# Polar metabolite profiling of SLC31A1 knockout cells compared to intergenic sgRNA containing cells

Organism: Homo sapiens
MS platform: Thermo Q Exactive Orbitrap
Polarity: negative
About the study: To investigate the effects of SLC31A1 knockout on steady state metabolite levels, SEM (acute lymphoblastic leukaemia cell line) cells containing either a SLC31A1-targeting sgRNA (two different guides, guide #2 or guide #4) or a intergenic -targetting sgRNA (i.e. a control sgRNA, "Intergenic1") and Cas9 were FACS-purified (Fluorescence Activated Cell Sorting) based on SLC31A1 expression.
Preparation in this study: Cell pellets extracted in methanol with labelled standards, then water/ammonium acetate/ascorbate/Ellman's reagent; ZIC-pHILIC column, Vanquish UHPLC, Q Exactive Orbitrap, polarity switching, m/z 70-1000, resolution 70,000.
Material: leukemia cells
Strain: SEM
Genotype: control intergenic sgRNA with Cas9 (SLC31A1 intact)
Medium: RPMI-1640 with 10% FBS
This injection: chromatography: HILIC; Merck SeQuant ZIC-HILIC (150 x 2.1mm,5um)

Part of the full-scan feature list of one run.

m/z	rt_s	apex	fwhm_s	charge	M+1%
133.014	756	1.0e6	6	-	-
242.031	756	6.3e5	16	-	-
357.047	756	4.5e5	115	-	-
387.057	756	2.8e5	38	-	-
465.088	756	2.5e5	26	-	-
197.977	757	9.5e5	20	-	-
300.036	757	4.5e5	42	-	-
325.041	757	3.8e5	16	-	-
154.014	758	8.7e5	36	-	-
75.009	758	6.8e5	8	-	-
107.999	758	4.7e5	42	-	-
197.999	758	3.9e5	29	-	-
237.025	759	1.7e6	12	1	10
285.025	759	5.7e5	16	-	-
304.079	759	3.3e5	9	-	-
230.030	759	1.9e5	12	-	-
197.996	760	1.2e6	48	-	-
273.025	760	1.1e6	37	-	-
321.046	760	7.3e5	54	1	18
198.059	760	4.7e5	24	-	-
410.094	760	4.7e5	16	-	-
297.025	760	3.1e5	40	-	-
197.970	760	2.4e5	49	-	-
124.003	760	1.9e5	9	-	-
177.004	762	7.0e5	10	-	-
268.010	763	7.5e5	15	-	-
273.061	763	4.7e5	19	-	-
154.047	763	2.8e5	30	-	-
204.015	763	2.5e5	10	-	-
477.088	763	2.0e5	26	-	-
275.041	764	1.2e6	29	1	13
108.004	764	7.1e5	35	-	-
369.068	764	2.5e5	24	-	-
417.067	764	2.0e5	49	-	-
421.062	765	6.3e5	35	-	-
198.062	765	6.0e5	40	-	-
224.020	765	4.3e5	17	-	-
180.030	765	4.1e5	19	-	-
229.035	765	3.4e5	38	-	-
156.996	765	2.3e5	40	-	-
330.047	766	1.3e6	14	1	14
136.994	766	8.7e5	44	-	-
125.995	766	6.5e5	38	-	-
125.007	766	3.2e5	44	-	-
136.040	766	2.8e5	22	-	-
154.049	766	2.2e5	23	-	-
377.052	766	2.2e5	26	-	-
315.036	767	7.9e5	43	-	-
161.009	767	6.5e5	10	-	-
139.994	767	4.9e5	31	-	-
135.986	767	4.6e5	54	-	-
122.991	767	4.3e5	41	-	-
118.998	769	2.4e6	9	-	-
198.986	769	9.4e5	50	-	-
151.994	769	7.9e5	47	1	13
217.035	769	4.8e5	54	-	-
433.063	769	3.5e5	36	-	-
153.947	769	2.9e5	37	-	-
219.968	769	2.3e5	31	-	-
152.989	770	8.4e5	96	-	-
110.991	770	7.7e5	56	-	-
167.989	770	2.0e5	29	-	-
435.078	770	2.0e5	72	-	-
154.996	771	4.5e5	38	-	-
108.992	771	4.4e5	33	-	-
138.986	771	4.3e5	34	-	-
297.912	771	2.9e5	28	-	-
283.046	771	1.8e5	44	-	-
197.979	772	1.1e6	21	-	-
458.902	772	7.6e5	33	1	20
108.004	772	7.4e5	12	-	-
125.024	772	5.7e5	22	-	-
229.959	772	5.0e5	68	-	-
257.030	772	4.8e5	21	-	-
213.004	772	4.0e5	24	-	-
383.026	772	2.1e5	13	-	-
200.994	772	1.8e5	22	-	-
317.052	773	2.1e6	19	1	15
99.009	773	8.2e5	13	-	-
378.049	773	6.2e5	34	-	-
356.008	773	4.7e5	13	-	-
299.041	773	4.1e5	124	-	-
171.030	773	3.9e5	27	-	-
461.057	773	3.6e5	19	-	-
347.062	773	3.5e5	62	-	-
394.063	773	3.2e5	12	-	-
198.003	773	2.4e5	29	-	-
72.993	773	2.0e5	6	-	-
304.031	774	1.4e6	12	1	11
260.041	774	7.7e5	13	1	16
372.057	774	7.6e5	12	1	18
142.999	774	4.6e5	9	-	-
197.915	774	4.1e5	8	-	-
381.068	774	2.1e5	20	-	-
198.004	774	1.9e5	27	-	-
201.004	776	1.9e6	12	1	9
127.004	776	9.8e5	15	-	-
269.030	776	2.6e5	145	-	-
331.067	776	2.3e5	36	-	-
139.040	776	1.8e5	14	-	-
